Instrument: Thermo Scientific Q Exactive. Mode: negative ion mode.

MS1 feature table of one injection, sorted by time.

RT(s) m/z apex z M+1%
84 410.222 1.4e5 - -
84 277.016 1.1e5 - -
84 188.035 9.7e4 - -
84 842.582 8.6e4 - -
84 626.271 8.3e4 - -
84 427.032 7.8e4 - -
84 409.254 7.5e4 - -
84 268.801 7.1e4 - -
84 355.011 6.7e4 - -
84 196.073 5.9e4 - -
85 171.831 1.6e5 - -
85 278.995 1.6e5 - -
85 199.714 1.3e5 - -
85 221.852 1.1e5 - -
85 175.840 1.1e5 - -
85 867.595 7.5e4 - -
85 351.034 5.7e4 - -
85 176.836 2.7e5 - -
85 427.169 2.7e5 1 25
85 173.829 1.4e5 - -
85 199.895 1.2e5 - -
85 219.855 1.1e5 - -
85 449.174 8.6e4 - -
85 239.013 6.0e4 - -
85 198.976 5.5e4 - -
86 156.866 3.1e5 - -
86 151.874 2.1e5 - -
86 138.860 1.6e5 - -
86 121.031 1.4e5 - -
86 173.843 1.1e5 - -
86 241.012 8.6e4 - -
86 158.863 7.0e4 - -
86 158.847 3.4e5 - -
86 168.914 1.4e5 - -
86 176.981 1.3e5 - -
86 178.859 7.6e4 - -
86 844.607 5.8e4 - -
86 178.978 5.0e4 - -
87 192.049 2.2e5 - -
87 545.068 1.5e5 - -
87 654.302 1.4e5 - -
87 319.176 1.2e5 - -
87 138.890 1.2e5 - -
87 180.860 9.2e4 - -
87 397.052 8.7e4 - -
87 369.068 8.6e4 - -
87 443.164 8.1e4 - -
87 347.153 7.5e4 - -
87 319.140 6.9e4 - -
87 156.018 6.0e4 - -
87 333.091 3.2e5 - -
87 168.832 1.9e5 - -
87 514.284 1.2e5 - -
87 429.166 1.1e5 - -
87 205.072 1.0e5 - -
87 226.996 1.0e5 - -
87 451.038 9.0e4 - -
87 194.906 8.6e4 - -
87 412.065 8.0e4 - -
87 276.978 7.8e4 - -
87 210.931 7.4e4 - -
87 162.906 5.6e4 - -
87 229.072 4.9e4 - -
87 142.023 4.5e4 - -
88 194.956 1.5e5 - -
88 130.957 1.2e5 - -
88 152.884 1.1e5 - -
88 152.937 7.4e4 - -
88 214.988 7.0e4 - -
88 208.845 4.0e4 - -
89 130.996 2.8e5 - -
89 127.874 5.4e4 - -
89 210.842 4.2e4 - -
89 252.942 1.7e5 - -
89 170.911 9.2e4 - -
89 330.919 8.7e4 - -
89 792.531 7.8e4 - -
89 844.563 6.3e4 - -
89 148.864 4.9e4 - -
89 199.061 4.8e4 - -
89 332.916 4.6e4 - -
89 251.945 4.4e4 - -
90 163.840 1.6e5 - -
90 146.867 1.3e5 - -
90 99.009 1.1e5 - -
90 155.035 3.7e4 - -
90 816.531 1.7e5 1 50
90 150.887 1.0e5 - -
90 128.892 1.0e5 - -
90 254.939 7.3e4 - -
90 167.038 4.8e4 - -
90 141.030 4.1e4 - -
90 162.982 4.0e4 - -
90 840.532 3.6e4 - -
91 144.870 1.6e5 - -
91 132.946 5.3e4 - -
91 141.092 3.7e4 - -
91 248.973 8.9e4 - -
91 152.047 4.1e4 - -
91 158.090 3.8e4 - -
91 270.798 3.5e4 - -
91 842.547 3.5e4 - -
92 168.030 3.7e4 - -
92 140.072 3.2e4 - -
93 99.009 1.1e5 - -
93 197.958 1.1e5 - -
93 96.960 8.7e4 - -
93 227.023 8.2e4 - -
93 126.905 2.3e5 - -
93 246.008 1.4e5 - -
93 90.019 4.1e4 - -
93 419.329 3.8e4 - -
93 120.035 3.5e4 - -
93 129.871 3.4e4 - -
94 141.071 2.7e5 - -
94 818.527 5.8e4 - -
94 216.981 5.7e4 - -
94 885.549 5.0e4 - -
94 132.993 4.8e4 - -
94 239.033 4.7e4 - -
94 128.933 4.6e4 - -
94 123.045 3.9e4 - -
94 129.006 8.2e4 - -
94 182.046 6.0e4 - -
94 153.982 4.1e4 - -
94 335.171 3.7e4 - -
94 122.061 3.7e4 - -
94 155.083 3.4e4 - -
95 149.001 1.9e5 - -
95 159.030 5.6e4 - -
95 86.025 4.8e4 - -
95 192.991 4.1e4 - -
95 193.108 4.1e4 - -
95 793.535 3.6e4 - -
95 231.124 3.5e4 - -
95 117.976 3.4e4 - -
95 166.018 4.7e4 - -
96 141.070 2.9e5 - -
96 195.899 7.2e4 - -
96 120.038 3.7e4 - -
96 99.020 3.6e4 - -
96 200.951 3.3e4 - -
97 110.899 4.9e4 - -
97 231.077 4.6e4 - -
97 130.889 1.0e5 - -
97 138.056 5.2e4 - -
97 258.921 3.1e4 - -
100 82.954 5.9e4 - -
103 278.938 3.1e4 - -
103 140.964 1.3e5 - -
104 86.997 3.3e4 - -
105 271.835 3.1e4 - -
106 87.003 3.4e4 - -
106 93.021 3.1e4 - -
108 85.974 4.1e4 - -
110 106.041 1.0e5 - -
110 256.822 3.4e4 - -
111 259.816 1.8e5 - -
111 155.911 1.6e5 - -
111 157.908 1.3e5 - -
111 177.845 5.5e4 - -
111 175.965 3.3e4 - -
111 301.826 3.1e4 - -
111 299.829 3.1e4 - -
111 219.845 8.0e4 - -
111 263.852 3.3e4 - -
112 182.930 2.2e5 1 12
112 179.842 6.1e4 - -
112 221.842 4.9e4 - -
112 199.964 4.1e4 - -
112 105.046 3.8e4 - -
113 159.939 1.1e5 - -
113 200.961 8.2e4 - -
113 460.330 5.7e4 - -
113 206.942 5.0e4 - -
113 116.004 4.9e4 - -
113 403.264 4.4e4 - -
113 163.988 3.8e4 - -
113 307.078 3.7e4 - -
113 118.001 3.4e4 - -
113 87.973 5.6e4 - -
114 142.973 1.5e5 - -
114 140.976 1.5e5 - -
114 146.966 1.1e5 - -
114 82.030 8.9e4 - -
114 164.984 7.5e4 - -
114 144.970 6.1e4 - -
114 519.348 5.9e4 - -
114 218.031 4.9e4 - -
114 197.973 4.5e4 - -
114 117.929 3.6e4 - -
115 186.104 3.3e5 - -
115 459.327 1.7e5 - -
115 215.051 1.4e5 - -
115 210.983 9.8e4 - -
115 195.976 9.3e4 - -
115 193.979 8.0e4 - -
115 181.135 6.9e4 - -
115 89.970 4.6e4 - -
115 142.925 4.4e4 - -
115 161.936 4.2e4 - -
115 297.153 3.5e5 1 16
115 180.033 3.4e5 - -
115 126.905 3.3e5 - -
115 113.061 2.7e5 - -
115 139.998 2.0e5 - -
115 303.233 1.5e5 - -
115 142.991 1.3e5 - -
115 94.965 9.6e4 - -
115 196.011 8.6e4 - -
115 339.200 7.6e4 - -
116 205.035 3.3e5 - -
116 816.531 2.8e5 1 46
116 253.145 2.8e5 - -
116 129.020 2.6e5 - -
116 313.100 2.5e5 - -
116 430.390 2.4e5 1 27
116 269.140 2.4e5 - -
116 105.017 2.3e5 - -
116 309.171 2.2e5 - -
116 299.259 2.2e5 - -
116 816.576 2.1e5 1 48
116 313.239 2.0e5 - -
116 341.138 1.9e5 - -
116 171.066 1.9e5 - -
116 241.145 1.9e5 - -
116 279.233 1.8e5 - -
116 199.134 1.8e5 - -
116 184.098 1.8e5 - -
116 137.072 1.7e5 - -
116 227.202 1.7e5 - -
116 295.264 1.6e5 - -
116 227.165 1.5e5 - -
116 269.249 1.4e5 - -
116 389.219 1.3e5 - -
116 257.140 1.3e5 - -
116 399.180 1.3e5 - -
116 355.153 1.3e5 - -
116 173.118 1.3e5 - -
116 285.207 1.2e5 - -
116 402.359 1.2e5 - -
116 328.169 1.2e5 - -
116 97.066 1.2e5 - -
116 792.531 1.2e5 1 51
116 188.035 1.2e5 - -
116 450.230 1.1e5 - -
116 104.021 1.1e5 - -
116 413.195 1.1e5 - -
116 253.218 1.1e5 - -
116 275.150 1.0e5 - -
116 241.218 1.0e5 - -
116 140.964 1.0e5 - -
116 239.129 1.0e5 - -
116 225.008 1.0e5 - -
116 353.138 1.0e5 - -
116 285.135 9.2e4 - -
116 359.208 9.0e4 - -
116 373.187 8.9e4 - -
116 211.134 8.8e4 - -
116 357.192 8.7e4 - -
116 217.108 8.6e4 - -
116 129.092 8.2e4 - -
116 411.180 8.0e4 - -
116 166.051 8.0e4 - -
116 439.211 7.9e4 - -
116 377.218 7.5e4 - -
116 213.186 7.5e4 - -
116 211.098 7.4e4 - -
116 171.831 7.3e4 - -
116 177.092 7.1e4 - -
116 415.174 7.0e4 - -
116 406.346 7.0e4 - -
116 387.203 6.9e4 - -
116 191.020 6.9e4 - -
116 153.092 6.6e4 - -
116 185.155 6.5e4 - -
116 363.203 6.4e4 - -
116 427.174 5.8e4 - -
116 252.074 5.6e4 - -
116 766.540 5.5e4 - -
116 225.113 5.3e4 - -
116 151.077 4.9e4 - -
116 403.234 4.8e4 - -
116 139.077 4.5e4 - -
116 273.135 3.4e5 - -
116 602.346 3.4e5 1 36
116 333.092 3.2e5 - -
116 98.967 3.2e5 - -
116 317.161 3.2e5 - -
116 192.049 3.0e5 - -
116 558.333 2.9e5 1 31
116 187.098 2.9e5 - -
116 215.093 2.8e5 - -
116 163.077 2.7e5 - -
116 149.001 2.7e5 - -
116 339.145 2.6e5 - -
116 331.177 2.4e5 - -
116 333.192 2.4e5 - -
116 578.346 2.1e5 - -
116 885.549 2.1e5 - -
116 578.302 2.1e5 - -
116 480.310 1.9e5 1 28
116 185.118 1.9e5 - -
116 145.087 1.9e5 - -
116 159.030 1.8e5 - -
116 315.145 1.6e5 - -
116 599.320 1.6e5 - -
116 512.269 1.6e5 - -
116 333.156 1.5e5 - -
116 347.171 1.5e5 - -
116 375.203 1.5e5 - -
116 201.113 1.4e5 - -
116 243.124 1.4e5 - -
116 172.041 1.4e5 - -
116 381.192 1.4e5 - -
116 229.108 1.4e5 - -
116 277.129 1.3e5 - -
116 145.051 1.3e5 - -
116 391.198 1.3e5 - -
116 301.166 1.2e5 - -
116 229.145 1.2e5 - -
116 554.302 1.2e5 - -
116 452.279 1.2e5 - -
116 174.059 1.1e5 - -
116 335.171 1.0e5 - -
116 345.192 1.0e5 - -
116 159.103 1.0e5 - -
116 227.129 1.0e5 - -
116 287.150 9.9e4 - -
116 361.224 9.4e4 - -
116 289.130 9.0e4 - -
116 315.182 8.9e4 - -
116 257.103 8.6e4 - -
116 410.201 8.6e4 - -
116 167.071 8.6e4 - -
116 361.187 8.2e4 - -
116 164.035 8.0e4 - -
116 147.066 7.9e4 - -
116 580.362 7.9e4 - -
116 405.213 7.9e4 - -
116 303.145 7.8e4 - -
116 201.077 7.5e4 - -
116 245.140 7.1e4 - -
116 197.082 6.3e4 - -
116 172.098 6.2e4 - -
116 857.518 6.0e4 - -
116 208.044 5.9e4 - -
116 738.508 5.1e4 - -
116 245.103 5.1e4 - -
116 165.056 3.7e4 - -
117 169.834 3.1e5 - -
117 171.832 1.2e5 - -
117 810.529 1.0e5 - -
117 864.576 1.0e5 - -
117 844.563 8.9e4 - -
117 187.061 8.2e4 - -
117 866.591 6.8e4 - -
117 840.533 6.1e4 - -
117 173.829 6.0e4 - -
117 834.529 5.7e4 - -
117 173.045 5.5e4 - -
117 165.019 5.5e4 - -
117 167.035 5.3e4 - -
117 231.087 5.2e4 - -
117 844.607 4.9e4 - -
117 842.546 4.8e4 - -
117 206.013 4.7e4 - -
117 170.082 3.6e4 - -
118 124.992 1.9e5 - -
118 868.607 1.3e5 1 60
118 530.279 8.5e4 - -
118 136.863 2.2e5 - -
118 132.900 1.6e5 - -
118 509.123 8.8e4 - -
118 163.840 7.2e4 - -
118 168.832 7.0e4 - -
118 121.072 3.8e4 - -
118 127.874 3.3e4 - -
119 166.835 1.8e5 - -
119 166.836 1.3e5 - -
119 127.897 8.1e4 - -
119 174.861 4.2e4 - -
119 194.906 4.2e4 - -
120 192.067 1.9e5 - -
121 148.028 3.3e4 - -
121 105.961 3.2e4 - -
121 125.900 2.2e5 - -
121 131.014 3.3e4 - -
122 153.869 1.9e5 - -
122 180.860 6.4e4 - -
122 167.837 2.3e5 - -
122 155.866 1.3e5 - -
122 178.859 4.8e4 - -
123 143.021 1.2e5 - -
123 267.054 5.4e4 - -
123 177.860 4.2e4 - -
123 202.026 3.8e4 - -
123 138.860 3.6e4 - -
123 156.999 3.5e4 - -
124 197.958 1.3e5 - -
